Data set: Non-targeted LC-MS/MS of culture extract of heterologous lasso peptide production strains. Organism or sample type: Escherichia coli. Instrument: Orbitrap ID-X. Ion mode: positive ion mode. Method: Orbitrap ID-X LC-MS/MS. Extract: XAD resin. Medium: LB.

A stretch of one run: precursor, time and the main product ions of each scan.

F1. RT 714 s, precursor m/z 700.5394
87.045 180
89.061 209
97.066 85
99.082 116
101.098 128
105.002 142
115.077 257
115.113 484
117.093 980
133.088 142
173.157 999
175.136 322
231.199 101
233.179 306

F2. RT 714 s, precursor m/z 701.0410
87.045 160
89.061 138
97.102 81
99.082 131
101.098 157
115.077 197
115.113 423
117.093 909
133.088 108
173.157 999
174.160 150
175.136 353
231.197 90
233.179 317

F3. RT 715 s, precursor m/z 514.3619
71.085 50
87.044 50
89.059 999
90.063 169
91.063 50
133.085 561
134.089 172
135.090 51
177.112 74
178.115 44
327.201 92
328.205 176
329.206 216
514.360 645

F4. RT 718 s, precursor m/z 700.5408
87.045 137
89.061 244
97.066 83
99.082 74
101.098 162
105.002 166
115.077 265
115.114 411
117.093 839
133.088 161
173.157 999
175.136 299
231.200 99
233.179 338

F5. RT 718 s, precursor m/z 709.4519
87.045 32
89.061 97
115.077 51
117.093 49
133.088 60
141.055 229
283.103 33
283.120 58
283.158 999
425.260 720
496.279 61
552.344 38
567.363 372
608.407 37

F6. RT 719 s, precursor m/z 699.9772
87.046 442
89.055 174
89.062 999
101.097 164
105.003 587
115.077 174
115.114 432
117.084 169
117.094 916
133.089 713
173.158 623
175.135 272
177.116 189
233.178 209

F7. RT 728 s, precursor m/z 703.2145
87.045 128
89.061 999
133.088 623
134.091 117
177.115 129
223.068 127
285.015 116
299.068 112
355.076 245
356.077 274
359.035 105
360.036 128
503.315 136
504.319 161

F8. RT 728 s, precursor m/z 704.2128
89.055 170
89.062 999
133.089 581
223.069 238
285.017 184
299.070 161
355.079 400
356.080 257
357.077 476
359.038 175
361.036 203
373.110 152
431.099 210
563.519 413

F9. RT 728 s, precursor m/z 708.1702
87.045 220
89.061 595
102.069 85
103.040 139
115.077 75
117.093 190
133.088 390
177.115 128
327.208 136
439.212 363
495.275 999
551.339 521
607.403 421
663.466 325

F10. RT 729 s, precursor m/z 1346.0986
425.234 49
493.298 33
545.329 87
587.382 41
587.555 999
613.394 66
763.534 121
781.546 243

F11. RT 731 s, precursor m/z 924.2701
149.044 194
281.051 191
285.010 415
286.010 181
299.062 424
300.063 195
341.018 173
355.069 999
356.070 659
359.028 479
360.028 278
371.101 261
429.089 279
430.089 255

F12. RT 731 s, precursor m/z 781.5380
257.078 113
272.102 118
357.166 73
425.230 368
475.282 90
477.261 124
493.292 239
519.307 100
545.323 378
575.371 69
587.370 143
613.386 459
763.525 499
781.534 999

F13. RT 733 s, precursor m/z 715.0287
87.045 765
89.061 344
97.066 258
99.082 227
101.061 81
101.098 161
115.077 718
117.093 999
133.088 225
157.125 196
175.136 557
233.179 361
367.275 91
425.314 100

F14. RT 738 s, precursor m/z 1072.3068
149.045 147
223.064 95
225.043 111
268.979 145
281.052 200
285.010 407
299.062 402
341.018 195
355.070 999
359.028 526
371.102 235
415.038 67
429.089 296
445.120 87

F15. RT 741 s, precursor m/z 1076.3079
149.045 354
285.011 494
287.009 371
299.063 462
300.064 291
301.061 336
355.071 928
356.072 681
357.069 999
358.070 324
359.029 404
360.030 347
361.027 490
431.089 309

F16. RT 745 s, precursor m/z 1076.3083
149.044 333
285.009 486
286.010 292
287.008 325
299.062 486
301.059 338
355.069 966
356.070 708
357.067 999
358.068 309
359.027 444
360.028 361
361.026 514
431.087 304

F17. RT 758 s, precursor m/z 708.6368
85.102 72
87.045 158
89.061 999
117.093 237
133.088 532
177.115 157
221.142 75
327.207 164
383.148 76
439.212 200
495.275 624
551.339 390
607.404 311
663.466 226

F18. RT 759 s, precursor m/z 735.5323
87.045 17
89.061 62
119.056 10
133.088 36
134.090 14
165.091 19
167.107 28
263.203 227
307.152 13
307.194 283
309.211 49
451.311 24
593.415 116
735.543 999

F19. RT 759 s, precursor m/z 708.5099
85.103 95
87.046 140
89.055 156
89.062 985
117.094 205
133.089 543
177.116 150
327.210 169
439.214 346
495.278 999
551.343 566
607.407 492
663.470 401
708.513 824

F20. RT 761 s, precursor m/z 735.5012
87.045 80
89.061 268
90.064 58
133.088 156
134.091 47
167.107 107
177.114 51
263.169 44
263.203 999
307.151 49
307.194 898
309.211 138
451.311 76
593.414 434

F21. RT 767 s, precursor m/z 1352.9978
157.123 999
170.921 62
175.133 91
215.164 77
233.175 119
769.794 66
1352.995 278

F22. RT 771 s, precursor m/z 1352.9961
157.122 999
175.133 122
215.165 113
233.174 93
512.277 51
911.386 56
1144.465 56
1353.000 328

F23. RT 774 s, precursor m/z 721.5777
87.045 55
89.061 690
117.092 49
133.088 407
177.115 72
221.142 47
239.152 53
283.180 48
327.207 413
347.297 66
348.301 60
397.282 999
398.223 38
398.286 953

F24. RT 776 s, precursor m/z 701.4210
105.000 62
106.996 31
115.111 35
125.096 57
133.023 652
187.070 509
275.123 999
417.222 610
559.319 35

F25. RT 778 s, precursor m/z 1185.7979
187.070 354
189.086 853
309.203 40
331.185 999
451.302 72
473.284 662
593.400 59
615.382 81

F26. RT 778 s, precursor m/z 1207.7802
187.071 732
189.086 497
331.186 186
351.152 195
353.168 864
355.183 367
495.267 282
497.283 611
637.366 48
639.260 31
639.382 873
781.480 905
923.579 999
1065.677 203

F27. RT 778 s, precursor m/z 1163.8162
165.089 127
167.105 209
274.823 46
309.205 548
326.733 46
436.470 57
451.305 999
593.405 979
593.506 61
836.684 50
1088.815 51

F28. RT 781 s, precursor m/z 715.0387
87.045 154
89.061 75
97.066 199
99.082 575
101.098 152
115.077 843
117.093 465
157.125 999
158.128 91
159.141 65
175.136 261
215.168 116
233.179 298
291.222 85

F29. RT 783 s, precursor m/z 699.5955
83.087 69
85.102 105
89.007 57
97.103 90
105.002 999
111.119 49
120.968 46
164.011 80
357.289 35
429.312 137
536.486 31

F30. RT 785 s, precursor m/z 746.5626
87.045 133
89.061 999
131.072 39
133.088 619
177.115 141
221.142 40
547.343 212

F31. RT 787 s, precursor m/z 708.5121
383.151 85
439.215 375
495.153 32
495.189 56
495.279 999
551.343 575
607.407 469
663.471 364
708.516 36

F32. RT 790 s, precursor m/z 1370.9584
383.142 58
439.204 254
495.266 913
551.328 672
607.391 658
663.453 999
708.511 184

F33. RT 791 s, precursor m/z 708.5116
383.149 86
439.212 349
495.149 30
495.189 38
495.275 999
551.339 616
607.403 509
663.467 421
708.512 31

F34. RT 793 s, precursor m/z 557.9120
87.044 49
89.059 999
90.063 138
133.085 541
134.089 134
177.112 129
178.115 44
283.175 40
371.228 163
372.231 216

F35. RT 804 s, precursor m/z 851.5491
141.052 128
283.152 999
425.252 944
567.351 600
709.449 415
851.547 78

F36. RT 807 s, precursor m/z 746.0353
87.045 176
89.061 999
97.066 72
99.082 167
115.077 250
117.093 82
133.088 672
157.125 438
177.115 154
371.248 119
429.290 133
487.333 77
547.343 235
604.550 168

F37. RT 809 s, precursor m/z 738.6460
87.045 83
89.061 999
95.086 48
117.092 38
133.088 604
164.011 39
177.115 132
221.141 47
283.178 54
327.206 66
371.235 508
465.397 41
467.416 74
738.655 131

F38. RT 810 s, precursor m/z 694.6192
87.044 49
89.059 999
133.085 699
177.112 141
195.122 30
221.137 31
239.149 52
283.175 68
327.201 755
694.619 127

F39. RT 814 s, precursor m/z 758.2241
149.045 398
197.081 230
221.085 287
225.043 204
239.095 206
281.052 523
299.062 999
341.019 209
344.977 192
355.070 308
359.029 490
415.038 311
429.089 319
503.107 224

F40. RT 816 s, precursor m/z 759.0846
149.045 542
197.081 251
221.085 309
281.052 523
282.053 297
299.062 999
300.063 624
355.070 253
356.071 231
359.029 421
360.029 364
416.038 262
430.090 291
504.107 232

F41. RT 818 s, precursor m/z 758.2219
149.045 392
167.056 151
221.085 288
225.043 189
239.095 194
281.052 524
299.062 999
341.019 219
344.977 205
355.070 313
359.029 513
415.038 320
429.090 319
503.108 228

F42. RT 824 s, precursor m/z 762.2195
89.059 292
149.044 677
221.084 271
239.095 277
281.051 402
283.049 496
299.062 696
300.063 564
301.060 999
302.060 298
357.068 330
361.026 563
417.035 291
431.088 318

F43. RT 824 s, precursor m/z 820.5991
89.060 999
131.071 57
133.087 798
175.098 50
177.114 204
221.139 54
291.270 33
592.857 42
635.390 275
756.781 35

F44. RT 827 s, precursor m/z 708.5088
89.062 190
133.089 139
177.116 38
327.210 69
383.151 55
439.215 349
495.279 999
551.342 555
607.407 428
663.470 380
708.513 580

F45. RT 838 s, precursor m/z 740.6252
87.046 183
89.055 167
89.062 999
95.088 141
101.062 141
133.076 101
133.089 769
151.152 130
177.116 118
221.144 135
239.155 281
351.283 133
499.361 108
611.489 153
